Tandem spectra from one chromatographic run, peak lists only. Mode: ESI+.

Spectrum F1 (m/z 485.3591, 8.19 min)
485.360 <100> 483.669 <5> 483.370 <4> 483.353 <5> 482.440 <4> 468.353 <3> 467.352 <7> 465.208 <4> 391.273 <4> 383.217 <5> 357.175 <5> 351.224 <4> 349.212 <3> 330.268 <3> 300.913 <8> 297.076 <6> 293.233 <4> 279.055 <6> 277.130 <4> 262.928 <4> 259.079 <5> 244.908 <4> 238.040 <4> 163.076 <6> 132.010 <3> 93.069 <5> 91.055 <5>

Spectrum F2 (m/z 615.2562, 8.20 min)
593.266 <4> 579.379 <4> 541.238 <11> 540.246 <43> 539.996 <4> 539.243 <100> 534.349 <4> 533.297 <4> 493.315 <4> 485.347 <4> 431.072 <4> 371.269 <3> 349.220 <4> 348.246 <4> 346.205 <4> 329.194 <3> 307.121 <7> 303.134 <4> 274.871 <3> 231.142 <3> 219.121 <3> 215.149 <3> 195.115 <3> 191.105 <4> 189.162 <4> 187.066 <4> 159.065 <4> 142.945 <3>

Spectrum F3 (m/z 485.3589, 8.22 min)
485.362 <100> 483.364 <11> 482.370 <21> 482.194 <9> 466.299 <9> 465.350 <10> 465.251 <8> 440.302 <10> 434.193 <9> 391.289 <9> 352.221 <8> 351.228 <13> 336.201 <13> 331.238 <9> 330.241 <13> 328.379 <9> 307.087 <9> 305.269 <8> 287.273 <14> 281.077 <12> 250.991 <9> 232.160 <9> 223.102 <20> 220.946 <13> 211.150 <11> 151.112 <15> 147.086 <14> 135.115 <15>

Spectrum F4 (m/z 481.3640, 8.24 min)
481.367 <100> 479.354 <30> 461.335 <13> 455.248 <10> 449.234 <10> 434.024 <10> 433.186 <10> 422.181 <10> 393.256 <11> 376.237 <10> 373.270 <21> 359.235 <20> 357.236 <11> 335.191 <9> 331.246 <11> 330.253 <10> 330.062 <10> 329.245 <60> 327.342 <11> 327.232 <28> 322.202 <11> 317.139 <9> 255.174 <11> 242.207 <10> 191.103 <10> 162.094 <11> 137.095 <9> 104.971 <10>

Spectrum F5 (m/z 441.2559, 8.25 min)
399.258 <10> 391.215 <12> 375.261 <13> 375.230 <10> 374.776 <12> 374.270 <26> 373.270 <100> 364.312 <13> 358.234 <18> 355.275 <10> 291.155 <13> 283.250 <14> 269.184 <16> 268.117 <11> 245.878 <19> 211.153 <16> 211.099 <14> 201.164 <13> 191.180 <15> 189.166 <12> 180.096 <16> 177.165 <12> 176.110 <17> 168.938 <11> 137.131 <10> 107.089 <15> 104.992 <15> 98.059 <12>

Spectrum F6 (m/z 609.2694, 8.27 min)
609.272 <100> 607.389 <20> 607.244 <9> 606.256 <9> 551.264 <10> 550.263 <11> 549.252 <7> 514.341 <8> 481.383 <7> 463.214 <7> 462.216 <7> 400.201 <6> 357.194 <6> 345.241 <6> 343.236 <6> 329.238 <6> 313.142 <7> 308.196 <6> 295.097 <6> 293.162 <12> 292.164 <7> 268.922 <9> 259.198 <6> 226.953 <8> 171.114 <9> 158.959 <7> 153.123 <9> 135.004 <6>

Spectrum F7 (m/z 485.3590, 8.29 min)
485.360 <100> 482.375 <7> 468.337 <5> 467.357 <9> 455.323 <6> 440.352 <6> 429.325 <6> 376.232 <6> 367.173 <7> 361.233 <5> 350.224 <5> 349.268 <5> 329.248 <6> 305.279 <7> 302.219 <5> 221.025 <7> 220.106 <8> 205.080 <5> 204.066 <5> 203.774 <5> 203.103 <7> 203.067 <54> 193.122 <7> 188.042 <7> 151.075 <6> 139.114 <7> 124.899 <6> 104.110 <7>

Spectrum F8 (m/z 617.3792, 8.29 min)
617.381 <60> 598.523 <5> 573.749 <5> 550.474 <5> 537.355 <13> 502.291 <5> 501.277 <8> 500.292 <5> 479.347 <7> 378.246 <5> 349.221 <10> 348.223 <25> 347.218 <100> 345.209 <8> 341.232 <6> 335.252 <6> 329.213 <10> 315.237 <7> 302.216 <7> 301.211 <27> 296.157 <6> 295.216 <5> 294.156 <6> 293.151 <15> 255.144 <5> 239.226 <5> 167.139 <6> 133.107 <5>

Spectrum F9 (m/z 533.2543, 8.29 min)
533.260 <100> 517.260 <24> 516.249 <28> 515.244 <75> 514.340 <14> 513.236 <20> 506.266 <10> 505.252 <15> 498.242 <15> 491.288 <10> 489.261 <10> 464.329 <10> 461.382 <11> 380.689 <12> 369.209 <11> 359.201 <10> 348.068 <11> 313.195 <22> 301.210 <11> 296.205 <17> 295.197 <18> 294.967 <13> 279.233 <11> 249.184 <15> 242.101 <10> 235.132 <10> 214.162 <12> 131.090 <11>

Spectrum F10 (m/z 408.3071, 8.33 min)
350.253 <12> 339.378 <19> 331.204 <14> 252.190 <16> 251.185 <14> 250.175 <100> 221.176 <22> 220.166 <16> 215.007 <18> 211.137 <13> 206.153 <36> 206.104 <14> 192.126 <12> 179.130 <17> 178.124 <15> 165.103 <14> 164.102 <58> 150.086 <75> 147.080 <20> 137.053 <22> 136.076 <32> 133.102 <19> 123.062 <18> 122.062 <16> 113.962 <15> 108.044 <35> 107.084 <19> 94.029 <18>

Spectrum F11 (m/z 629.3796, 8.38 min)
629.381 <100> 586.277 <18> 583.294 <17> 548.361 <37> 547.344 <45> 499.309 <17> 461.245 <18> 378.230 <17> 372.231 <18> 371.242 <16> 361.227 <24> 360.222 <23> 359.215 <42> 355.259 <16> 355.195 <15> 349.290 <17> 343.217 <17> 341.222 <18> 335.208 <17> 285.299 <16> 251.101 <20> 249.087 <17> 246.171 <19> 223.092 <16> 209.086 <17> 179.072 <18> 112.031 <15> 107.090 <19>

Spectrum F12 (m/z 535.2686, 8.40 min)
535.271 <100> 533.282 <6> 532.384 <6> 520.278 <6> 516.232 <5> 515.259 <6> 507.278 <12> 479.351 <10> 477.212 <6> 465.237 <6> 447.214 <7> 434.329 <6> 431.306 <6> 419.224 <5> 411.429 <6> 375.672 <5> 337.248 <5> 328.245 <6> 305.150 <5> 299.299 <5> 265.110 <6> 233.112 <4> 221.131 <5> 188.041 <4> 179.063 <4> 129.987 <7> 123.112 <6> 109.099 <6>

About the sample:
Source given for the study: Scleractinia
Instrument: maXis
Preparation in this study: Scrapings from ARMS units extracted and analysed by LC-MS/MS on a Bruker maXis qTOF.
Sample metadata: setting: coral reef with pH gradient, Papua New Guinea; method: maXis qTOF LC-MS; material: ARMS unit scrapings
Data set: Papua New Guinea pH gradient ARMS
Tags: marine, coral, ARMS
Repository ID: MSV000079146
